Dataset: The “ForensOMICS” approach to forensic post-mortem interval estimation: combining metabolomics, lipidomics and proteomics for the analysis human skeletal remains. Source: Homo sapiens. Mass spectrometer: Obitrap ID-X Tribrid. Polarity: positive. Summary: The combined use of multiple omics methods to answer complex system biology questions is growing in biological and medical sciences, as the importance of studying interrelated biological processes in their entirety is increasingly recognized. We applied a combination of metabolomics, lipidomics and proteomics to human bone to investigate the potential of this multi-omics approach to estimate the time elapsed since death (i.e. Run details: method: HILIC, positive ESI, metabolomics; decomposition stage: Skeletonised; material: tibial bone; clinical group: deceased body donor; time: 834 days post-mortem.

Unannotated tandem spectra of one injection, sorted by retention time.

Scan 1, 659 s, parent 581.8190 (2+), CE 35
big peaks, above 50% of base peak: 838.4539 / 781.4268 / 581.8214 / 226.1177 / 173.4619 / 147.3598 / 147.3507 / 147.3410 | mid-size peaks, 10-50%: 642.3443 / 595.3552 / 327.1715 / 204.5702 / 169.1328 / 147.3696

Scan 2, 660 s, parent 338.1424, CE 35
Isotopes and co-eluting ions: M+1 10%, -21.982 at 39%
big peaks, above 50% of base peak: 338.1421 | small peaks, below 10%: 186.4692 / 173.4601 / 152.6736 / 120.5160 / 84.1762 / 67.8489 / 63.1612

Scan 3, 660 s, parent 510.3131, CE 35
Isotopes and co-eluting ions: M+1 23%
big peaks, above 50% of base peak: 510.3134 | mid-size peaks, 10-50%: 70.0647 | small peaks, below 10%: 493.2869 / 397.1806 / 329.2467 / 268.1754 / 258.1906 / 246.1806 / 197.1024 / 169.1077 / 129.1015 / 127.0860 / 112.0866 / 87.0838

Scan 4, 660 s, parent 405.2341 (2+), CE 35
big peaks, above 50% of base peak: 642.3657 / 568.3179 / 173.4612 / 141.1013 | mid-size peaks, 10-50%: 592.8880 / 444.4429 / 327.2758 / 181.4236 / 176.9406 / 168.4548 / 159.5562 / 153.4451 / 151.3653 / 131.3478

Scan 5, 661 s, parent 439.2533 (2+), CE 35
big peaks, above 50% of base peak: 780.4448 / 709.4089 / 482.2824 / 173.4627 / 141.1014 | mid-size peaks, 10-50%: 776.6107 / 710.4055 / 618.8842 / 581.3463 / 294.1538 / 287.9346 / 268.7876 / 155.0811 / 145.5614

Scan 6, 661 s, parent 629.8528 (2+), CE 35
big peaks, above 50% of base peak: 629.8516 | mid-size peaks, 10-50%: 1062.5793 / 934.5192 / 809.4376 / 709.4097 / 652.3867 / 594.3333 / 565.8182 / 226.1174 / 173.4579 / 169.1330 | small peaks, below 10%: 905.5245 / 877.4899 / 253.9266

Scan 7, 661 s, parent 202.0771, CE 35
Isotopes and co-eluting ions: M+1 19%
big peaks, above 50% of base peak: 202.0769 | mid-size peaks, 10-50%: 173.4582 | small peaks, below 10%: 192.2271 / 189.6658 / 127.1311 / 113.1644 / 110.8382 / 66.7540 / 59.8689 / 58.7759

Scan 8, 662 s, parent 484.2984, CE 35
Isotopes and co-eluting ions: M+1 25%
big peaks, above 50% of base peak: 484.2979 | mid-size peaks, 10-50%: 467.2722 / 70.0649 | small peaks, below 10%: 415.8885 / 244.2779 / 159.0206 / 73.9678

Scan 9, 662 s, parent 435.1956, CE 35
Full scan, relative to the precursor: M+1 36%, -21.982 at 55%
big peaks, above 50% of base peak: 435.1954 | small peaks, below 10%: 332.0944 / 315.1128 / 261.0060 / 153.0783 / 73.9632 / 70.0648

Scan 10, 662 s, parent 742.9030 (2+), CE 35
big peaks, above 50% of base peak: 742.9036 / 173.4579 | mid-size peaks, 10-50%: 1155.8992 / 893.8121 / 827.7343 / 756.7952 / 589.2424 / 499.9915 / 247.9495 / 195.7615 / 183.7353 / 178.6550 / 175.2459 / 161.4774

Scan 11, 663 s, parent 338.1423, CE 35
big peaks, above 50% of base peak: 338.1424 | mid-size peaks, 10-50%: 336.3209 / 264.2964 / 88.1108 / 74.9092

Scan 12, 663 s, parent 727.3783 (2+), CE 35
big peaks, above 50% of base peak: 727.3804 / 173.4643 / 173.4548 | mid-size peaks, 10-50%: 1299.6676 / 753.4329 / 550.7630 / 472.0558 / 414.6397 / 371.6823 / 238.8605 / 224.5045 / 191.9358 / 190.6563 / 127.0861

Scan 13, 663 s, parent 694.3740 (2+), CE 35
big peaks, above 50% of base peak: 838.4506 / 694.3665 / 173.4631 | mid-size peaks, 10-50%: 1101.9420 / 1091.5795 / 1086.7281 / 1034.5648 / 959.6962 / 603.6992 / 598.8177 / 354.1758 / 226.1186 / 155.0811 / 127.0861

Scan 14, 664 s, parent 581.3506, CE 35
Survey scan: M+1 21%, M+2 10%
big peaks, above 50% of base peak: 581.3494 | small peaks, below 10%: 460.8589 / 423.5027 / 211.1176 / 137.1754 / 129.1016 / 115.0856

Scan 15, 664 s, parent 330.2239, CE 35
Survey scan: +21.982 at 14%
big peaks, above 50% of base peak: 330.2238 | mid-size peaks, 10-50%: 280.2726 / 261.1537 / 242.1596 / 241.1327 / 223.2019 / 211.1182 / 169.0962 / 130.8777 / 103.0861 / 98.9836 / 84.0289 / 70.0648 / 64.0784

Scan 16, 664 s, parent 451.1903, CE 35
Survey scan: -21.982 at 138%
big peaks, above 50% of base peak: 451.1901 | small peaks, below 10%: 379.2077 / 358.6957 / 193.8017 / 148.0849 / 107.0401 / 99.9861 / 86.0594 / 68.0779

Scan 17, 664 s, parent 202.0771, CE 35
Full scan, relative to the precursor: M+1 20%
big peaks, above 50% of base peak: 202.0769 | small peaks, below 10%: 142.8783 / 57.9681

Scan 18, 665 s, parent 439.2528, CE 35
big peaks, above 50% of base peak: 70.0647 | mid-size peaks, 10-50%: 432.8501 / 391.7047 / 155.0808 / 149.8096 / 116.0114 / 74.0878

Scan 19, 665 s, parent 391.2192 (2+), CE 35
big peaks, above 50% of base peak: 772.3317 / 469.2606 / 173.4635 / 173.4569 / 149.0226 / 147.3750 / 147.3654 / 147.3561 / 147.3465 | mid-size peaks, 10-50%: 460.5623 / 419.7159 / 400.7180 / 184.8303 / 141.1014

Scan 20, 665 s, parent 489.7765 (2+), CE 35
big peaks, above 50% of base peak: 173.4598 | mid-size peaks, 10-50%: 824.4688 / 778.2563 / 733.7051 / 563.2241 / 489.7768 / 280.9263 / 127.0860 | small peaks, below 10%: 926.9274 / 298.7830 / 271.2561 / 195.3057 / 193.9278 / 155.0813

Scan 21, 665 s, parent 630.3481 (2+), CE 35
big peaks, above 50% of base peak: 630.3462 | mid-size peaks, 10-50%: 1038.6257 / 513.8818 / 472.1193 / 350.0091 / 263.2896 / 173.4590 / 169.1324 / 147.3796 / 147.3698 / 147.3609 / 147.3509 / 147.3425 / 147.3329

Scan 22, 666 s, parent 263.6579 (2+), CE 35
big peaks, above 50% of base peak: 173.4610 / 86.0595 | mid-size peaks, 10-50%: 414.2605 / 413.2607 / 391.0314 / 327.4418 / 294.0123 / 232.3699 / 206.7271 / 181.6775 / 163.0051 / 129.1017 / 96.6981 / 83.5580

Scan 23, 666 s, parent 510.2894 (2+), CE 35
big peaks, above 50% of base peak: 173.4618 | mid-size peaks, 10-50%: 891.4700 / 740.7603 / 728.0922 / 721.9617 / 715.4228 / 666.3649 / 609.9597 / 510.2911 / 495.7396 / 378.0254 / 279.7126 / 136.5741 / 129.1017

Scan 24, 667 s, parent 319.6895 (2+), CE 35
big peaks, above 50% of base peak: 482.2822 / 173.4647 / 173.4552 / 129.1017 | mid-size peaks, 10-50%: 510.2740 / 415.0491 / 413.2658 / 258.3218 / 240.7508 / 146.8492 / 128.5017 / 127.9747 / 93.2353

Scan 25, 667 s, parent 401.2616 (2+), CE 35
big peaks, above 50% of base peak: 401.2611 | mid-size peaks, 10-50%: 664.7176 / 418.6205 / 390.5504 / 268.6754 / 173.4626 / 147.3805 / 147.3719 / 147.3616 / 147.3517 / 147.3422 / 143.1172 / 138.5242 / 89.0591

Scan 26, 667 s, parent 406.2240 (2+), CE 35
big peaks, above 50% of base peak: 173.4566 | mid-size peaks, 10-50%: 501.8843 / 444.2255 / 364.4893 / 343.7523 / 320.6524 / 225.8675 / 193.4695 / 183.0551 / 181.3489 / 177.5555 / 173.4660 / 151.6268 / 129.1017

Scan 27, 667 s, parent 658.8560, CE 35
big peaks, above 50% of base peak: 658.8538 | mid-size peaks, 10-50%: 562.4421 / 187.8801 / 182.0389 / 169.1329 / 127.0860 / 93.9947 / 89.0593 / 80.0824

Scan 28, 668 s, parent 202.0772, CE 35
big peaks, above 50% of base peak: 202.0768 | small peaks, below 10%: 108.9227 / 93.0984 / 63.9373 / 52.9558

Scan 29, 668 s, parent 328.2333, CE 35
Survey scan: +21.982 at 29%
big peaks, above 50% of base peak: 114.1020 / 98.9837 / 72.0804 | mid-size peaks, 10-50%: 313.1980 / 293.1855 / 242.1603 / 215.0219 / 193.8163 / 185.1387 / 166.1682 / 79.9223

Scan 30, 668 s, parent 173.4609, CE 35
big peaks, above 50% of base peak: 173.4611 | mid-size peaks, 10-50%: 161.5754 / 118.1268 / 111.3266 / 99.6930 / 85.0235 / 71.5595 / 61.2422 / 57.9779

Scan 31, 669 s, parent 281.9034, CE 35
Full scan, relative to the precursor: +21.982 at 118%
big peaks, above 50% of base peak: 272.2970 / 179.9149 / 117.0685 / 103.1340 / 99.1087 / 73.9924

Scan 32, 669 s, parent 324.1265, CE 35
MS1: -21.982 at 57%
big peaks, above 50% of base peak: 324.1268 | mid-size peaks, 10-50%: 262.0323 / 199.8884 / 115.0748 / 91.0507 / 80.9570 / 70.0648 / 62.0116

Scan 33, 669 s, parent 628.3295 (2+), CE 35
big peaks, above 50% of base peak: 173.4573 | mid-size peaks, 10-50%: 886.4449 / 777.3678 / 292.9570 / 273.1945 / 234.5660 / 203.4097 / 178.3949 / 173.4663 / 157.7582 | small peaks, below 10%: 198.8941 / 171.1125 / 137.7093 / 126.0022

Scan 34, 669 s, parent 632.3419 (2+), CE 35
big peaks, above 50% of base peak: 632.3425 / 173.4645 | mid-size peaks, 10-50%: 1157.3458 / 1059.5154 / 755.5685 / 692.3290 / 641.4510 / 540.9275 / 514.7203 / 507.5144 / 432.9183 / 335.4629 / 329.3500 / 173.4554

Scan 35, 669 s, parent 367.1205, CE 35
big peaks, above 50% of base peak: 367.1205 | small peaks, below 10%: 263.1910 / 249.2852 / 99.1147

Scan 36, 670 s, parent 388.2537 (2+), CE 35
big peaks, above 50% of base peak: 613.0878 / 600.1273 / 546.4958 / 545.8039 / 397.8660 / 367.4149 / 332.9131 / 253.7182 / 205.0701 / 173.4627 / 155.0807 / 149.0226 / 127.0858 | mid-size peaks, 10-50%: 151.0941

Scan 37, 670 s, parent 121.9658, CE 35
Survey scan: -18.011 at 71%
big peaks, above 50% of base peak: 94.0648 / 93.0569

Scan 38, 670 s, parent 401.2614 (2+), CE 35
big peaks, above 50% of base peak: 401.2613 | mid-size peaks, 10-50%: 173.4621 | small peaks, below 10%: 732.7116 / 682.4617 / 481.5587 / 368.0957 / 328.4367 / 268.1382 / 233.9634 / 200.5665 / 173.4885 / 163.4351 / 112.0862 / 89.0594

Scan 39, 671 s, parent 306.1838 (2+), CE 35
big peaks, above 50% of base peak: 453.2926 / 173.4593 / 86.0596 | mid-size peaks, 10-50%: 481.2881 / 424.2653 / 396.2706 / 283.6726 / 219.1736 / 171.1372 / 152.0816 / 131.0810 / 121.1935 / 120.3137 / 92.7614

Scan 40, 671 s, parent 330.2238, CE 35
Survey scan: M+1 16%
big peaks, above 50% of base peak: 330.2237 | mid-size peaks, 10-50%: 313.1974 / 197.1028 / 98.9837 / 72.0804 / 70.0647 | small peaks, below 10%: 129.1017 / 118.0427 / 115.0859 / 114.1020 / 105.9513 / 70.9562

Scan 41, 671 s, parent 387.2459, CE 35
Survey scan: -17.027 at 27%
big peaks, above 50% of base peak: 387.2458 | mid-size peaks, 10-50%: 242.1604 / 104.9917 / 101.0705 / 70.0648 | small peaks, below 10%: 302.1718 / 290.1630 / 285.1660 / 245.7421 / 219.7878 / 152.0803 / 135.8693 / 72.0346 / 64.9498

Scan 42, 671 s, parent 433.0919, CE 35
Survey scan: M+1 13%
big peaks, above 50% of base peak: 365.1047 | mid-size peaks, 10-50%: 387.0863 | small peaks, below 10%: 203.0516 / 104.9918 / 70.0647

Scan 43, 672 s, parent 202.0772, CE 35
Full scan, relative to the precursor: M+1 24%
big peaks, above 50% of base peak: 202.0769 | mid-size peaks, 10-50%: 173.4579 | small peaks, below 10%: 164.7857 / 110.0899 / 106.2728 / 70.6250 / 65.1104 / 57.8648

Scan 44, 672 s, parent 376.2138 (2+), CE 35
big peaks, above 50% of base peak: 510.3124 / 304.1862 / 173.4588 | mid-size peaks, 10-50%: 590.5968 / 439.2766 / 382.2567 / 307.6363 / 261.9027 / 195.6564 / 158.6134 / 146.3500 / 135.3676 / 130.0378 / 129.1012

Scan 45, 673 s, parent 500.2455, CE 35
big peaks, above 50% of base peak: 500.2445 / 242.1122 / 188.1023 / 175.1326 / 117.0904 / 86.0596 / 70.0647 | mid-size peaks, 10-50%: 407.9272 / 319.3308 / 313.1491 / 285.1546 / 219.0443 / 183.1500 / 171.0754

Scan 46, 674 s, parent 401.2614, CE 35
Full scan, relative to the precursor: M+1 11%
big peaks, above 50% of base peak: 401.2610 | mid-size peaks, 10-50%: 157.1082 / 115.0861 / 72.0804 / 70.0648 | small peaks, below 10%: 396.7054 / 315.8231 / 235.9644 / 184.1583 / 129.1020 / 104.0654 / 89.0593

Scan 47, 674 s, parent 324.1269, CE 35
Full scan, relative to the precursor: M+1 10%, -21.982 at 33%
big peaks, above 50% of base peak: 324.1267 | small peaks, below 10%: 268.0613 / 266.7607 / 260.1280 / 237.2044 / 182.2307 / 115.0751 / 109.1422 / 103.1427 / 94.9873

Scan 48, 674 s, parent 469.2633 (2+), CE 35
big peaks, above 50% of base peak: 469.2586 / 173.4613 / 147.3562 | mid-size peaks, 10-50%: 808.5276 / 551.4814 / 423.0209 / 384.8099 / 383.5404 / 299.0375 / 253.6785 / 226.1178 / 176.2994 / 147.3750 / 147.3672

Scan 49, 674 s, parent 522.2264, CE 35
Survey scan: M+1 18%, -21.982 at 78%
big peaks, above 50% of base peak: 522.2267 | small peaks, below 10%: 504.2153 / 494.1972 / 492.2166 / 462.7101 / 364.1596 / 179.0235 / 171.8708 / 162.0108

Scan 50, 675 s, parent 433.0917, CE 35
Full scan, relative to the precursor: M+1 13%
big peaks, above 50% of base peak: 365.1049 | small peaks, below 10%: 387.0855 / 305.9937 / 212.0138 / 203.0513 / 189.8337 / 164.9291 / 104.9920

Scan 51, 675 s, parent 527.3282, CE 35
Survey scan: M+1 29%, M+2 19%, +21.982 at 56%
big peaks, above 50% of base peak: 527.3287 | mid-size peaks, 10-50%: 354.2130 / 203.1495 / 155.0807 / 129.1016 / 127.0858 / 89.0594 | small peaks, below 10%: 510.3027 / 488.1724 / 376.3169 / 226.1169 / 186.1232 / 143.1138 / 133.0855

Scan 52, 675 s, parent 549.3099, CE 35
big peaks, above 50% of base peak: 549.3099 | mid-size peaks, 10-50%: 89.0592 | small peaks, below 10%: 512.3506 / 453.3503 / 423.1300 / 395.9361 / 393.2216 / 340.3738 / 301.1339 / 180.9162 / 179.8378 / 159.0003 / 133.0850 / 112.0744

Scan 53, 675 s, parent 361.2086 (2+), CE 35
big peaks, above 50% of base peak: 624.3615 / 553.3251 / 173.4647 / 173.4548 | mid-size peaks, 10-50%: 531.1396 / 386.1273 / 250.5244 / 233.1135 / 199.9134 / 182.4666 / 141.1022 / 136.0487 / 120.4803 / 97.9134

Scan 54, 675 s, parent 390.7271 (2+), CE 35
big peaks, above 50% of base peak: 173.4590 | mid-size peaks, 10-50%: 626.4767 / 482.2816 / 454.6801 / 298.4456 / 226.5540 / 225.0218 / 174.4678 / 163.9826 / 129.0652 / 127.3450 / 124.2434 / 123.5671 | small peaks, below 10%: 125.0454

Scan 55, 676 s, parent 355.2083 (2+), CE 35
big peaks, above 50% of base peak: 482.2849 / 173.4661 / 173.4572 / 127.0868 | mid-size peaks, 10-50%: 286.0294 / 267.0135 / 194.1270 / 189.3269 / 176.4806 / 158.8033 / 149.8986 / 126.8146 / 125.9101 / 112.9817

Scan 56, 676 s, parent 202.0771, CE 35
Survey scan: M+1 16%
big peaks, above 50% of base peak: 202.0770 | small peaks, below 10%: 159.1846 / 140.8561 / 140.1048 / 96.9462 / 89.9548 / 73.9611

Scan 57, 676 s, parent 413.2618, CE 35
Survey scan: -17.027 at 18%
big peaks, above 50% of base peak: 413.2615 | mid-size peaks, 10-50%: 343.0858 / 196.9800 / 169.1076 / 147.9385 / 70.0647

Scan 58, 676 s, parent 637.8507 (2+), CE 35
big peaks, above 50% of base peak: 934.5183 / 877.4941 / 637.8488 / 173.4590 / 133.0852 | mid-size peaks, 10-50%: 949.0660 / 911.5502 / 886.8339 / 878.4981 / 821.6458 / 485.7546 / 482.2830 / 177.1109 / 155.0806

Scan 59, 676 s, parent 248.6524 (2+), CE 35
big peaks, above 50% of base peak: 70.0647 | mid-size peaks, 10-50%: 399.2457 / 173.4617 | small peaks, below 10%: 441.5951 / 400.2499 / 328.2090 / 311.1814 / 239.1276 / 222.0496 / 193.3917 / 127.0859 / 98.7703 / 90.7967 / 71.0684

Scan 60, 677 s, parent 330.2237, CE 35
big peaks, above 50% of base peak: 330.2237 | mid-size peaks, 10-50%: 313.1972 / 232.7687 / 157.1077 / 129.1016 / 128.1628 / 118.0358 / 115.0860 / 114.1424 / 98.9837 / 72.0803 / 70.0648 / 60.0552

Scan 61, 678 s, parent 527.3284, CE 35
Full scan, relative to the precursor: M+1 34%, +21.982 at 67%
big peaks, above 50% of base peak: 527.3267 | mid-size peaks, 10-50%: 354.2126 / 226.1172 / 203.1489 / 186.1224 / 169.0971 / 155.0807 / 133.0854 / 129.1015 / 127.0858 / 108.9533 / 89.0593 / 71.0681

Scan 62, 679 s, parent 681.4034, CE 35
big peaks, above 50% of base peak: 681.4014 | mid-size peaks, 10-50%: 664.4579 / 608.3886 / 177.1114 / 155.0805 / 133.0854 / 129.1015 / 127.0858 / 89.0592 | small peaks, below 10%: 541.8098 / 235.8888 / 186.0482 / 185.8954 / 174.8301

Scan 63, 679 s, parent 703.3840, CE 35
big peaks, above 50% of base peak: 703.3892 | mid-size peaks, 10-50%: 133.0863 / 89.0599 | small peaks, below 10%: 697.1326 / 532.7852 / 473.2487 / 177.1124 / 175.9583

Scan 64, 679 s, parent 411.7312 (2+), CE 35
big peaks, above 50% of base peak: 511.3132 / 510.3145 / 304.1858 / 173.4634 / 173.4561 / 147.3702 / 147.3609 / 147.3519 / 147.3433 | mid-size peaks, 10-50%: 725.4060 / 554.2319 / 331.1150 / 192.2521 / 147.3788

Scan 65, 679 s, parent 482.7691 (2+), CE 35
big peaks, above 50% of base peak: 173.4576 | mid-size peaks, 10-50%: 778.4299 / 637.0108 / 636.9523 / 529.6223 / 509.6845 / 493.4855 / 452.3469 / 334.5926 / 241.5609 / 127.0864 / 114.6629 / 112.6709 / 107.4538

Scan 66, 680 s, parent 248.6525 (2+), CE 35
big peaks, above 50% of base peak: 173.4623 / 70.0648 | mid-size peaks, 10-50%: 379.9523 / 372.1172 / 345.8661 / 311.8835 / 242.0414 / 215.7834 / 215.0247 / 208.2883 / 193.6915 / 167.0197 / 88.1163 / 74.8831

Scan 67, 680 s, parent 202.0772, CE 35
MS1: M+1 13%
big peaks, above 50% of base peak: 202.0768 | small peaks, below 10%: 192.8500 / 113.0346 / 107.0529 / 67.8819 / 52.0222

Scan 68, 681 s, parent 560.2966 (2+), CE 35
big peaks, above 50% of base peak: 1119.1005 / 931.1373 / 560.2925 / 466.8860 / 286.0066 / 190.0996 / 173.4610 / 147.3670 / 147.3563 / 147.3463 / 147.3364 | mid-size peaks, 10-50%: 176.5838 / 176.3998 / 147.3749

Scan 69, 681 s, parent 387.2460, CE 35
big peaks, above 50% of base peak: 387.2459 | mid-size peaks, 10-50%: 171.1236 / 70.0648 | small peaks, below 10%: 354.7926 / 129.0649 / 100.9592 / 90.1133

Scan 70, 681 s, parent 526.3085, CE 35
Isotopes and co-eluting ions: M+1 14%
big peaks, above 50% of base peak: 526.3070 | small peaks, below 10%: 465.7065 / 464.8891 / 327.2007 / 315.7014 / 312.8975 / 252.8277 / 224.8627 / 190.9243 / 169.1078 / 145.0762 / 119.0656 / 112.0866 / 89.0592

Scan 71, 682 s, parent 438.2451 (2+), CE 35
big peaks, above 50% of base peak: 778.4263 / 438.2409 / 173.4631 / 147.3690 / 147.3588 / 147.3497 / 147.3410 | mid-size peaks, 10-50%: 779.4400 / 761.3981 / 707.3906 / 540.3900 / 177.9028 / 147.3779 / 115.0861

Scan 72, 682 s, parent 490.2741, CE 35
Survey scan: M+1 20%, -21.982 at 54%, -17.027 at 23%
big peaks, above 50% of base peak: 490.2732 | small peaks, below 10%: 393.2213 / 349.9470 / 322.1843 / 322.0043 / 301.2323 / 292.2864 / 283.8011 / 272.7166 / 82.9608 / 70.0647

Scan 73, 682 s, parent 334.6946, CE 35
big peaks, above 50% of base peak: 86.0596 / 70.0648 | mid-size peaks, 10-50%: 260.8477 / 136.8393 / 116.0423 / 74.9275 / 72.0806

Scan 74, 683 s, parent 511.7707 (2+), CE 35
big peaks, above 50% of base peak: 173.4594 | mid-size peaks, 10-50%: 418.7200 | small peaks, below 10%: 702.9822 / 338.5127 / 278.6436 / 204.6429 / 183.4815 / 182.8741 / 127.0862 / 126.6006 / 122.6091 / 104.4465

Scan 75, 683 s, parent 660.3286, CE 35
big peaks, above 50% of base peak: 89.0592 | mid-size peaks, 10-50%: 487.3803 / 456.2722 / 148.9707 / 133.0854 / 131.0262 / 126.1243 / 94.8984 / 94.0914

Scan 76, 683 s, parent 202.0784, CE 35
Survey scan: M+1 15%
big peaks, above 50% of base peak: 202.0769 | small peaks, below 10%: 181.2292 / 149.1720 / 70.9251 / 67.0358 / 66.0825

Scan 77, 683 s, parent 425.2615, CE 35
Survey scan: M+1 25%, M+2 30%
big peaks, above 50% of base peak: 425.2613 | mid-size peaks, 10-50%: 254.1613 / 227.1460 / 220.9336 / 70.0647 | small peaks, below 10%: 414.8883 / 222.1381 / 187.8989

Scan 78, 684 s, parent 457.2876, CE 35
big peaks, above 50% of base peak: 457.2874 | mid-size peaks, 10-50%: 197.1022 / 131.0810 / 70.0648 | small peaks, below 10%: 440.2608 / 432.2706 / 403.6584 / 372.9474 / 256.0443 / 169.1078 / 155.0806 / 154.0172 / 133.9339

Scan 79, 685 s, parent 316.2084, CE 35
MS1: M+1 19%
big peaks, above 50% of base peak: 316.2081 | mid-size peaks, 10-50%: 282.1678 / 171.1236 / 129.0653 / 115.0859 / 101.0705 / 84.0683 / 70.0648

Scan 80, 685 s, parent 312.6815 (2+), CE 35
big peaks, above 50% of base peak: 527.3026 / 456.2661 / 173.4620 | mid-size peaks, 10-50%: 300.5265 / 253.7299 / 223.0771 / 217.3124 / 193.4850 / 182.9779 / 141.1016 / 140.9569 / 126.1027 / 88.9164 / 76.4211

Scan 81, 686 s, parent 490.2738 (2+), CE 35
big peaks, above 50% of base peak: 490.2738 | mid-size peaks, 10-50%: 173.4574 | small peaks, below 10%: 977.3173 / 867.5709 / 518.8330 / 329.8601 / 291.2258 / 227.0402 / 188.8468 / 173.4665 / 162.9359 / 139.7819 / 133.4833 / 113.7065

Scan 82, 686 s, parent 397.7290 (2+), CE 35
big peaks, above 50% of base peak: 173.4613 / 129.1015 | mid-size peaks, 10-50%: 428.2601 / 397.7274 / 380.7339 / 211.7179 / 186.1231 / 155.0811 / 147.3825 / 147.3734 / 147.3629 / 147.3533 / 143.0807 / 86.0595

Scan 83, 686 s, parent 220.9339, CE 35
big peaks, above 50% of base peak: 173.4595 | mid-size peaks, 10-50%: 90.9761 / 75.1951 / 58.0648 | small peaks, below 10%: 95.3215 / 93.5616 / 75.1712 / 63.3290 / 60.2147 / 59.1106 / 56.4414

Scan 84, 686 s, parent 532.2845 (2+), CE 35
big peaks, above 50% of base peak: 532.2843 | mid-size peaks, 10-50%: 983.8603 / 970.7355 / 966.5020 / 879.4780 / 798.9510 / 672.7836 / 526.4519 / 173.4628 / 147.3759 / 147.3659 / 147.3575 / 147.3469 / 147.3379

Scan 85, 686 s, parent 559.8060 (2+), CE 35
big peaks, above 50% of base peak: 932.5013 / 707.3925 / 650.3736 / 466.7554 / 173.4559 / 159.1122 | mid-size peaks, 10-50%: 841.9000 / 818.4202 / 610.1430 / 559.8032 / 436.8647 / 265.1504 / 155.0808 / 115.0862

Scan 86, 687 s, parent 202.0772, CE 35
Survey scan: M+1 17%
big peaks, above 50% of base peak: 202.0769 | mid-size peaks, 10-50%: 173.4619 | small peaks, below 10%: 170.6446 / 160.3499 / 150.6255 / 58.6792 / 56.5371 / 52.9306

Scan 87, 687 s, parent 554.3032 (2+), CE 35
big peaks, above 50% of base peak: 554.3060 | mid-size peaks, 10-50%: 147.3565 | small peaks, below 10%: 800.6537 / 602.5791 / 537.2772 / 355.0687 / 257.2285 / 247.9039 / 247.8775 / 173.4619 / 147.3860 / 147.3667 / 147.3468 / 147.3359

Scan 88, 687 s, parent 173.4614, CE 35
big peaks, above 50% of base peak: 173.4623 | mid-size peaks, 10-50%: 149.6917 / 146.6210 / 137.2097 / 114.5561 / 84.9821 / 76.3964 / 60.8886 / 58.7658 / 57.5988 / 56.7885 / 53.9870 / 53.6842 / 50.5363

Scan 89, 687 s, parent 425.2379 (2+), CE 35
big peaks, above 50% of base peak: 553.3182 / 496.2987 / 220.9335 / 173.4651 / 173.4562 | mid-size peaks, 10-50%: 809.8002 / 774.9332 / 562.0125 / 528.9096 / 277.4594 / 276.8985 / 231.0972 / 208.9673 / 200.0721

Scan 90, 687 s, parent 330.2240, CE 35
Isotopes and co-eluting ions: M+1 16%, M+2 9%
big peaks, above 50% of base peak: 330.2237 | mid-size peaks, 10-50%: 239.1494 / 235.0628 / 214.1300 / 205.8144 / 164.9627 / 146.1824 / 98.9837 / 72.0804 / 70.0647 | small peaks, below 10%: 155.0365

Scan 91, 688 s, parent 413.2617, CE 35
big peaks, above 50% of base peak: 413.2614 / 70.0648 | mid-size peaks, 10-50%: 349.8647 / 211.1545 / 202.8977 / 183.0750 / 168.0564 / 146.1466 / 143.1314 / 104.9423 / 100.1380 / 84.0121 / 70.9285
